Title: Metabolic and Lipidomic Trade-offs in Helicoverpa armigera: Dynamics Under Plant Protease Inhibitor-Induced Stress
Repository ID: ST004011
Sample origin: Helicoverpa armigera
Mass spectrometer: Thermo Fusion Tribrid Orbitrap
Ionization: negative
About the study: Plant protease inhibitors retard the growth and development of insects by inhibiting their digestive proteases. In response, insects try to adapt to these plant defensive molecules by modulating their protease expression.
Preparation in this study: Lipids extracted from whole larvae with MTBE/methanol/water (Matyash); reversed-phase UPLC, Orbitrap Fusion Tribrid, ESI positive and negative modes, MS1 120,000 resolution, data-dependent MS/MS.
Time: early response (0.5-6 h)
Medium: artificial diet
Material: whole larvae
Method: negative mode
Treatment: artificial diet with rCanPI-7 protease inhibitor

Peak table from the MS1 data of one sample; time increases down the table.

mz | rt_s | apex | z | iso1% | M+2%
265.1479 | 746 | 9.2e3 | - | - | -
937.5882 | 748 | 3.4e4 | 1 | 66 | -
784.5864 | 748 | 3.4e4 | 1 | 43 | -
563.5049 | 748 | 3.0e4 | 1 | 35 | -
639.5208 | 748 | 2.5e4 | - | - | -
626.5282 | 748 | 2.0e4 | - | - | -
613.5052 | 748 | 1.8e4 | - | - | -
888.6780 | 748 | 1.5e4 | - | - | -
696.5787 | 748 | 1.5e4 | - | - | -
704.5615 | 748 | 1.4e4 | - | - | -
912.6381 | 748 | 1.3e4 | - | - | -
1005.5746 | 748 | 1.0e4 | - | - | -
902.7464 | 748 | 9.2e3 | - | - | -
1026.5251 | 752 | 5.2e4 | 1 | 60 | -
754.5346 | 752 | 4.4e4 | 1 | 54 | -
815.6007 | 752 | 3.6e4 | - | - | -
395.3894 | 752 | 2.5e4 | - | - | -
980.5849 | 752 | 1.7e4 | - | - | -
755.6196 | 752 | 1.7e4 | - | - | -
468.4503 | 752 | 1.6e4 | - | - | -
814.5303 | 752 | 1.5e4 | - | - | -
949.5185 | 752 | 1.2e4 | - | - | -
1016.4997 | 752 | 1.0e4 | - | - | -
912.5959 | 753 | 6.0e4 | 1 | 47 | 17
866.5510 | 753 | 4.0e4 | 1 | 52 | -
889.6262 | 753 | 3.9e4 | - | - | -
665.5367 | 753 | 3.3e4 | 1 | 50 | -
1094.5128 | 753 | 2.5e4 | 1 | 47 | -
655.5082 | 753 | 1.9e4 | - | - | -
934.5369 | 753 | 1.6e4 | - | - | -
882.5844 | 753 | 1.4e4 | - | - | -
647.5584 | 755 | 4.9e4 | - | - | -
648.5514 | 755 | 3.6e4 | 1 | 40 | -
610.5774 | 755 | 3.4e4 | - | - | -
828.6576 | 755 | 2.7e4 | - | - | -
1163.7476 | 755 | 9.9e3 | - | - | -
609.5113 | 755 | 9.7e3 | - | - | -
960.5531 | 759 | 6.5e4 | 1 | 56 | -
1189.7610 | 759 | 2.5e4 | 1 | 65 | -
756.5497 | 759 | 2.3e4 | - | - | -
890.6302 | 759 | 2.0e4 | - | - | -
882.5387 | 759 | 1.8e4 | 1 | 54 | 62
908.5619 | 759 | 1.7e4 | 1 | 66 | -
616.5445 | 759 | 1.6e4 | 1 | 49 | -
827.5894 | 759 | 1.6e4 | - | - | -
957.6139 | 759 | 1.1e4 | - | - | -
816.5574 | 759 | 9.5e3 | - | - | -
650.5733 | 760 | 6.8e4 | 1 | 39 | -
670.5554 | 760 | 5.9e4 | 1 | 51 | -
840.5732 | 760 | 5.7e4 | 1 | 54 | -
700.6106 | 760 | 5.3e4 | 1 | 41 | -
846.6668 | 760 | 5.2e4 | 1 | 49 | -
658.5552 | 760 | 5.1e4 | 1 | 43 | 32
748.5717 | 760 | 4.8e4 | - | - | -
724.5715 | 760 | 4.5e4 | 1 | 55 | -
814.5504 | 760 | 3.6e4 | - | - | -
1028.5401 | 760 | 3.5e4 | 1 | 49 | -
976.7365 | 760 | 2.6e4 | 1 | 74 | -
634.5782 | 760 | 2.5e4 | - | - | -
737.5755 | 760 | 1.5e4 | - | - | -
702.5815 | 760 | 1.2e4 | - | - | -
950.5250 | 760 | 1.1e4 | - | - | -
743.5626 | 760 | 1.1e4 | - | - | -
780.5917 | 762 | 5.7e4 | 1 | 48 | -
832.5702 | 762 | 2.6e4 | - | - | -
622.5779 | 762 | 1.9e4 | - | - | -
955.7246 | 762 | 1.7e4 | - | - | -
1003.7568 | 762 | 1.7e4 | - | - | -
451.4520 | 762 | 1.5e4 | - | - | -
495.4420 | 762 | 1.2e4 | - | - | -
901.6256 | 764 | 5.2e4 | 1 | 56 | -
832.6534 | 764 | 2.8e4 | - | - | -
832.5476 | 764 | 1.5e4 | - | - | -
1007.7319 | 764 | 9.5e3 | - | - | -
874.5794 | 766 | 6.2e4 | 1 | 56 | 17
706.5609 | 766 | 3.9e4 | 1 | 37 | -
866.5890 | 766 | 3.0e4 | 1 | 51 | -
801.5203 | 766 | 1.9e4 | 1 | 49 | -
592.5663 | 766 | 1.3e4 | - | - | -
208.1513 | 766 | 1.2e4 | - | - | -
886.7509 | 766 | 1.1e4 | - | - | -
755.5154 | 766 | 1.1e4 | - | - | -
984.5558 | 766 | 1.0e4 | - | - | -
710.5950 | 766 | 9.0e3 | - | - | -
822.5799 | 768 | 8.6e4 | 1 | 50 | -
768.5914 | 768 | 8.6e4 | 1 | 49 | -
890.5679 | 768 | 5.5e4 | 1 | 57 | -
744.5919 | 768 | 4.3e4 | 1 | 44 | -
884.6006 | 768 | 3.5e4 | 1 | 65 | -
942.5661 | 768 | 2.3e4 | 1 | 74 | -
969.6139 | 768 | 1.6e4 | 1 | 46 | -
832.6675 | 768 | 1.3e4 | - | - | -
934.5761 | 768 | 1.1e4 | - | - | -
527.4470 | 769 | 6.8e4 | 1 | 37 | -
913.6258 | 769 | 6.7e4 | 1 | 55 | -
1104.5565 | 769 | 6.3e4 | 1 | 49 | 19
958.5553 | 769 | 3.7e4 | 1 | 47 | -
832.5609 | 769 | 3.5e4 | - | - | -
981.6134 | 769 | 2.5e4 | 1 | 57 | -
1162.5154 | 769 | 1.3e4 | - | - | -
803.6734 | 769 | 1.2e4 | - | - | -
1010.5525 | 769 | 1.0e4 | - | - | -
1027.5445 | 769 | 1.0e4 | - | - | -
1049.6013 | 769 | 9.6e3 | - | - | -
666.6040 | 769 | 9.5e3 | - | - | -
815.6285 | 771 | 7.2e4 | 1 | 52 | -
1007.5905 | 771 | 5.7e4 | 1 | 58 | -
793.6000 | 771 | 5.7e4 | 1 | 54 | 26
660.5706 | 771 | 4.7e4 | 1 | 38 | 22
861.5869 | 771 | 3.2e4 | 1 | 42 | 42
1172.5441 | 771 | 2.7e4 | 1 | 65 | -
1094.5283 | 771 | 1.9e4 | - | - | -
1143.5648 | 771 | 1.6e4 | 1 | 69 | -
883.6157 | 771 | 1.4e4 | - | - | -
706.5993 | 771 | 1.4e4 | - | - | -
952.5862 | 771 | 1.2e4 | - | - | -
807.6392 | 771 | 9.0e3 | - | - | -
630.5601 | 773 | 7.2e4 | 1 | 45 | 34
770.6073 | 773 | 4.3e4 | 1 | 51 | -
738.5864 | 773 | 2.0e4 | - | - | -
786.6017 | 773 | 1.5e4 | - | - | -
716.5968 | 775 | 5.5e4 | 1 | 48 | 28
714.6261 | 775 | 4.5e4 | 1 | 49 | -
694.5992 | 775 | 4.5e4 | 1 | 50 | -
743.6058 | 775 | 3.5e4 | - | - | -
1075.5775 | 775 | 3.2e4 | 1 | 49 | -
708.5762 | 775 | 2.4e4 | 1 | 54 | -
929.5752 | 775 | 2.4e4 | - | - | -
817.5779 | 775 | 2.2e4 | - | - | -
1096.5273 | 775 | 2.1e4 | 1 | 46 | -
952.6266 | 775 | 1.9e4 | - | - | -
824.6174 | 775 | 1.5e4 | - | - | -
1164.5146 | 775 | 1.4e4 | - | - | -
699.5885 | 775 | 1.3e4 | - | - | -
624.5924 | 775 | 1.0e4 | - | - | -
681.6226 | 775 | 9.6e3 | - | - | -
687.5889 | 775 | 8.9e3 | - | - | -
641.5363 | 777 | 4.2e4 | - | - | -
636.5931 | 777 | 2.6e4 | - | - | -
997.5618 | 777 | 1.1e4 | - | - | -
221.1544 | 777 | 8.9e3 | - | - | -
848.5947 | 778 | 3.3e4 | 1 | 65 | -
952.7404 | 778 | 2.1e4 | 1 | 68 | -
642.5589 | 778 | 1.8e4 | 1 | 46 | -
631.5075 | 778 | 1.6e4 | - | - | -
1065.5487 | 778 | 1.1e4 | - | - | -
835.6539 | 780 | 7.0e4 | 1 | 53 | 14
1063.5881 | 780 | 2.8e4 | - | - | -
724.6103 | 780 | 2.3e4 | 1 | 57 | -
473.2825 | 780 | 1.5e4 | - | - | -
903.6416 | 780 | 1.5e4 | - | - | -
917.5859 | 780 | 1.5e4 | - | - | -
744.6092 | 780 | 1.4e4 | - | - | -
1098.5414 | 780 | 1.3e4 | - | - | -
1020.6141 | 780 | 9.0e3 | - | - | -
826.5937 | 782 | 9.1e4 | 1 | 52 | -
994.5974 | 782 | 8.1e4 | 1 | 54 | 17
894.5808 | 782 | 4.3e4 | 1 | 49 | -
931.7243 | 782 | 4.0e4 | 1 | 56 | -
978.7522 | 782 | 3.8e4 | 1 | 67 | 25
962.5671 | 782 | 2.5e4 | 1 | 45 | -
918.5813 | 782 | 2.3e4 | - | - | -
949.7274 | 782 | 2.2e4 | - | - | -
984.5702 | 782 | 1.5e4 | 1 | 70 | 99
812.6168 | 782 | 1.5e4 | 1 | 49 | -
1030.5546 | 782 | 1.4e4 | - | - | -
921.6954 | 782 | 1.1e4 | - | - | -
1052.5558 | 782 | 9.9e3 | 1 | 84 | 103
754.6565 | 784 | 4.8e4 | 1 | 54 | -
850.5933 | 784 | 4.6e4 | 1 | 50 | -
947.7113 | 784 | 1.4e4 | 1 | 85 | -
329.2330 | 784 | 9.1e3 | - | - | -
873.6277 | 786 | 6.9e4 | 1 | 50 | 13
1062.5848 | 786 | 4.8e4 | - | - | -
1004.7682 | 786 | 3.4e4 | 1 | 64 | 21
1130.5723 | 786 | 3.0e4 | 1 | 50 | 26
916.5831 | 786 | 1.7e4 | - | - | -
443.2473 | 786 | 1.5e4 | - | - | -
1064.5908 | 786 | 8.9e3 | - | - | -
696.6146 | 787 | 7.5e4 | 1 | 45 | -
800.6176 | 787 | 7.1e4 | - | - | -
708.6146 | 787 | 6.2e4 | 1 | 44 | -
752.6019 | 787 | 4.1e4 | 1 | 59 | -
983.6284 | 787 | 3.7e4 | 1 | 45 | -
941.6148 | 787 | 3.1e4 | 1 | 61 | -
718.6121 | 787 | 2.7e4 | 1 | 38 | -
644.5754 | 787 | 2.6e4 | 1 | 47 | -
1009.6035 | 787 | 2.0e4 | - | - | -
771.5926 | 787 | 1.7e4 | - | - | -
868.6046 | 787 | 1.5e4 | - | - | -
698.5854 | 787 | 1.3e4 | - | - | -
1077.5906 | 787 | 1.2e4 | - | - | -
796.6276 | 787 | 1.1e4 | - | - | -
563.4654 | 787 | 1.0e4 | - | - | -
740.6409 | 789 | 8.0e4 | 1 | 49 | 11
915.6415 | 789 | 7.4e4 | 1 | 48 | -
784.6225 | 789 | 5.5e4 | 1 | 50 | -
701.6046 | 789 | 2.6e4 | - | - | -
686.5860 | 789 | 1.8e4 | - | - | -
638.6083 | 789 | 1.6e4 | - | - | -
730.6119 | 789 | 1.6e4 | - | - | -
339.2000 | 789 | 1.4e4 | - | - | -
780.5800 | 789 | 1.4e4 | - | - | -
744.6279 | 789 | 1.3e4 | - | - | -
359.0980 | 789 | 1.2e4 | - | - | -
1119.6041 | 789 | 1.2e4 | - | - | -
656.5743 | 791 | 5.9e4 | 1 | 53 | 30
1051.6163 | 791 | 1.8e4 | 1 | 69 | -
734.5918 | 791 | 1.4e4 | - | - | -
253.1442 | 791 | 1.4e4 | - | - | -
1198.5592 | 791 | 1.2e4 | 1 | 65 | -
1187.5922 | 791 | 9.5e3 | - | - | -
829.5508 | 793 | 1.5e4 | 1 | 56 | -
785.6079 | 793 | 1.5e4 | - | - | -
837.6250 | 793 | 1.2e4 | - | - | -
852.6083 | 793 | 1.1e4 | - | - | -
739.6088 | 793 | 9.3e3 | - | - | -
826.6327 | 795 | 7.5e4 | 1 | 52 | -
886.6334 | 795 | 2.2e4 | - | - | -
894.6193 | 795 | 2.0e4 | - | - | -
388.1173 | 795 | 1.9e4 | - | - | -
820.6066 | 795 | 1.8e4 | 1 | 63 | -
953.6190 | 795 | 1.7e4 | 1 | 57 | -
982.5959 | 795 | 1.7e4 | 1 | 59 | -
1021.6052 | 795 | 1.3e4 | - | - | -
909.7398 | 795 | 1.2e4 | - | - | -
859.6518 | 795 | 9.7e3 | - | - | -
1095.5312 | 795 | 8.9e3 | - | - | -
935.7550 | 796 | 8.5e4 | 1 | 66 | 16
914.6090 | 796 | 2.8e4 | 1 | 43 | -
768.6719 | 796 | 2.3e4 | 1 | 70 | -
951.7424 | 796 | 2.3e4 | - | - | -
765.6243 | 796 | 1.5e4 | - | - | -
285.2068 | 796 | 1.3e4 | - | - | -
833.3821 | 796 | 1.1e4 | - | - | -
976.7421 | 796 | 1.0e4 | - | - | -
650.8680 | 796 | 8.9e3 | - | - | -
658.5908 | 798 | 5.0e4 | 1 | 41 | 34
698.6310 | 798 | 3.0e4 | 1 | 46 | -
923.7111 | 798 | 2.6e4 | 1 | 59 | -
700.6014 | 798 | 2.5e4 | - | - | -
925.7277 | 798 | 1.7e4 | 1 | 68 | -
980.7678 | 800 | 5.6e4 | 1 | 61 | -
712.6467 | 800 | 5.3e4 | 1 | 53 | -
738.6614 | 800 | 3.4e4 | 1 | 44 | -
742.6568 | 800 | 3.2e4 | 1 | 50 | -
950.7301 | 800 | 2.3e4 | - | - | -
1048.7555 | 800 | 1.2e4 | 1 | 62 | -
1033.6047 | 800 | 9.6e3 | 1 | 81 | -
680.6194 | 802 | 4.8e4 | 1 | 55 | -
1006.7833 | 802 | 3.3e4 | 1 | 69 | -
468.8961 | 802 | 2.4e4 | - | - | -
378.9178 | 802 | 1.8e4 | - | - | -
965.6177 | 802 | 1.8e4 | 1 | 65 | -
792.8594 | 804 | 5.9e4 | 1 | 18 | -
659.5383 | 804 | 2.3e4 | - | - | -
917.6546 | 804 | 1.7e4 | 1 | 57 | -
669.5671 | 804 | 1.5e4 | 1 | 52 | -
1101.5929 | 804 | 9.0e3 | - | - | -
455.1013 | 806 | 4.5e4 | - | - | -
341.1085 | 806 | 4.2e4 | - | - | -
897.6306 | 806 | 4.1e4 | 1 | 64 | -
514.8925 | 806 | 1.7e4 | - | - | -
582.8804 | 806 | 1.3e4 | - | - | -
740.8460 | 806 | 1.0e4 | - | - | -
849.6695 | 807 | 6.6e4 | 1 | 56 | 23
377.2724 | 807 | 4.7e4 | 1 | 21 | -
783.6290 | 807 | 4.6e4 | - | - | -
309.1704 | 807 | 4.4e4 | - | - | -
782.6876 | 807 | 2.5e4 | 1 | 45 | -
536.8836 | 807 | 2.5e4 | - | - | -
604.8710 | 807 | 2.0e4 | - | - | -
491.3590 | 807 | 1.8e4 | - | - | -
672.8586 | 807 | 1.6e4 | - | - | -
371.9004 | 807 | 1.4e4 | - | - | -
590.9015 | 807 | 1.4e4 | - | - | -
985.6424 | 807 | 1.1e4 | 1 | 56 | -
362.1661 | 807 | 9.0e3 | - | - | -
521.9129 | 809 | 4.0e4 | - | - | -
872.6387 | 809 | 2.1e4 | - | - | -
918.8051 | 809 | 1.8e4 | - | - | -
810.6375 | 809 | 1.5e4 | 1 | 44 | -
310.9306 | 809 | 1.2e4 | - | - | -
594.8421 | 809 | 1.1e4 | - | - | -
910.6147 | 809 | 1.0e4 | 1 | 56 | -
724.6457 | 811 | 2.1e4 | 1 | 65 | -
725.8752 | 811 | 1.5e4 | - | - | -
873.6694 | 811 | 1.2e4 | - | - | -
702.6172 | 811 | 1.2e4 | - | - | -
842.7860 | 811 | 1.1e4 | - | - | -
819.6591 | 813 | 5.0e4 | 1 | 54 | 16
756.6718 | 813 | 3.6e4 | 1 | 50 | -
682.6350 | 813 | 3.6e4 | 1 | 38 | -
861.6691 | 813 | 1.6e4 | 1 | 54 | -
752.6767 | 813 | 1.3e4 | - | - | -
694.6349 | 815 | 6.8e4 | 1 | 44 | -
785.6446 | 815 | 1.9e4 | - | - | -
726.6618 | 815 | 1.9e4 | 1 | 39 | -
840.7888 | 815 | 1.4e4 | - | - | -
767.6395 | 815 | 1.2e4 | 1 | 49 | -
456.1048 | 815 | 1.1e4 | - | - | -
746.6431 | 815 | 1.0e4 | - | - | -
714.8430 | 816 | 7.2e4 | - | - | -
523.5089 | 816 | 5.5e4 | 1 | 35 | -
589.9005 | 816 | 3.3e4 | - | - | -
850.8177 | 816 | 3.3e4 | 1 | 19 | 33
860.8463 | 816 | 3.2e4 | - | - | -
716.8396 | 816 | 2.2e4 | - | - | -
982.7828 | 816 | 2.1e4 | 1 | 54 | -
446.9053 | 816 | 1.9e4 | - | - | -
605.8872 | 816 | 1.8e4 | - | - | -
828.6480 | 816 | 1.6e4 | - | - | -
405.2025 | 816 | 1.3e4 | - | - | -
332.9214 | 816 | 1.3e4 | - | - | -
964.7889 | 816 | 1.2e4 | - | - | -
990.7864 | 816 | 1.1e4 | - | - | -
782.8305 | 818 | 5.0e4 | 1 | 15 | 34
636.8269 | 818 | 3.8e4 | - | - | -
704.8142 | 818 | 3.0e4 | - | - | -
527.8708 | 818 | 1.3e4 | - | - | -
813.6384 | 818 | 1.3e4 | - | - | -
595.8584 | 818 | 1.3e4 | - | - | -
526.8548 | 818 | 1.2e4 | - | - | -
268.9828 | 818 | 1.1e4 | - | - | -
986.7927 | 818 | 1.1e4 | - | - | -
694.7855 | 818 | 1.0e4 | - | - | -
908.7762 | 818 | 9.5e3 | - | - | -
580.8647 | 820 | 4.9e4 | 1 | 12 | -
1008.7986 | 820 | 4.1e4 | 1 | 51 | -
638.8237 | 820 | 2.4e4 | - | - | -
772.8017 | 820 | 2.1e4 | - | - | -
928.8340 | 820 | 1.9e4 | - | - | -
315.2536 | 820 | 1.1e4 | - | - | -
696.7822 | 820 | 1.0e4 | - | - | -
996.8212 | 820 | 9.1e3 | - | - | -
899.6459 | 822 | 5.0e4 | 1 | 51 | -
818.6270 | 822 | 2.0e4 | 1 | 45 | -
706.8111 | 822 | 2.0e4 | - | - | -
967.6328 | 822 | 1.8e4 | 1 | 54 | -
774.7986 | 822 | 1.4e4 | - | - | -
673.8749 | 822 | 1.1e4 | - | - | -
1035.6194 | 822 | 1.1e4 | 1 | 62 | -
715.8465 | 822 | 1.0e4 | - | - | -
928.6249 | 823 | 7.1e4 | 1 | 61 | -
696.6508 | 823 | 4.3e4 | 1 | 52 | -
996.6121 | 823 | 3.8e4 | 1 | 56 | -
1064.5995 | 823 | 3.0e4 | 1 | 44 | -
379.2681 | 823 | 2.8e4 | - | - | -
740.6771 | 823 | 2.3e4 | 1 | 53 | -
766.6923 | 823 | 2.0e4 | 1 | 49 | -
770.6873 | 823 | 1.9e4 | 1 | 49 | -
1132.5863 | 823 | 1.6e4 | 1 | 57 | -
739.6646 | 823 | 1.5e4 | - | - | -
821.6304 | 823 | 9.4e3 | - | - | -
1103.6075 | 823 | 9.0e3 | 1 | 71 | -
708.6503 | 825 | 1.7e4 | 1 | 62 | -
835.6260 | 827 | 2.6e4 | 1 | 31 | -
850.6093 | 828 | 1.2e4 | 1 | 53 | -
341.1452 | 830 | 1.7e4 | - | - | -
930.6314 | 831 | 1.2e4 | - | - | -
913.6336 | 831 | 1.0e4 | - | - | -
844.6426 | 833 | 7.4e4 | - | - | -
794.6210 | 833 | 5.4e4 | 1 | 66 | 21
236.1051 | 833 | 2.0e4 | - | - | -
591.0761 | 833 | 1.2e4 | - | - | -
387.1505 | 833 | 1.0e4 | - | - | -
784.7028 | 835 | 1.8e4 | 1 | 56 | -
710.6661 | 835 | 1.6e4 | 1 | 52 | -
752.6765 | 835 | 1.2e4 | 1 | 60 | -
754.6927 | 835 | 1.0e4 | 1 | 74 | -
912.6300 | 836 | 2.0e4 | - | - | -
311.1683 | 836 | 1.2e4 | - | - | -
845.6461 | 837 | 4.1e4 | 1 | 26 | -
722.6661 | 837 | 2.2e4 | 1 | 60 | -
720.5844 | 837 | 1.7e4 | - | - | -
980.6171 | 837 | 1.1e4 | 1 | 56 | -
1010.8135 | 837 | 1.0e4 | 1 | 59 | -
454.9264 | 839 | 2.0e4 | - | - | -
912.6684 | 839 | 1.0e4 | - | - | -
875.6848 | 839 | 9.7e3 | - | - | -
410.9562 | 839 | 9.5e3 | - | - | -
310.1737 | 839 | 9.0e3 | - | - | -
954.6405 | 840 | 4.3e4 | 1 | 48 | -
1022.6278 | 840 | 2.2e4 | 1 | 63 | -
1090.6148 | 840 | 1.4e4 | 1 | 68 | -
428.9609 | 840 | 9.4e3 | - | - | -
833.6748 | 842 | 4.6e4 | 1 | 62 | 22
400.9087 | 842 | 1.9e4 | - | - | -
901.6615 | 842 | 1.5e4 | 1 | 60 | -
325.1839 | 842 | 1.2e4 | - | - | -
307.9220 | 842 | 9.9e3 | - | - | -
265.1476 | 843 | 1.4e4 | - | - | -
766.6922 | 845 | 9.3e3 | 1 | 54 | -
439.8878 | 846 | 1.2e4 | - | - | -
794.7233 | 846 | 1.0e4 | 1 | 34 | -
257.0518 | 847 | 2.8e4 | - | - | -
888.6598 | 847 | 2.4e4 | 1 | 35 | -
724.6820 | 847 | 2.3e4 | 1 | 49 | -
768.7083 | 847 | 1.8e4 | 1 | 50 | -
249.9635 | 847 | 1.5e4 | - | - | -
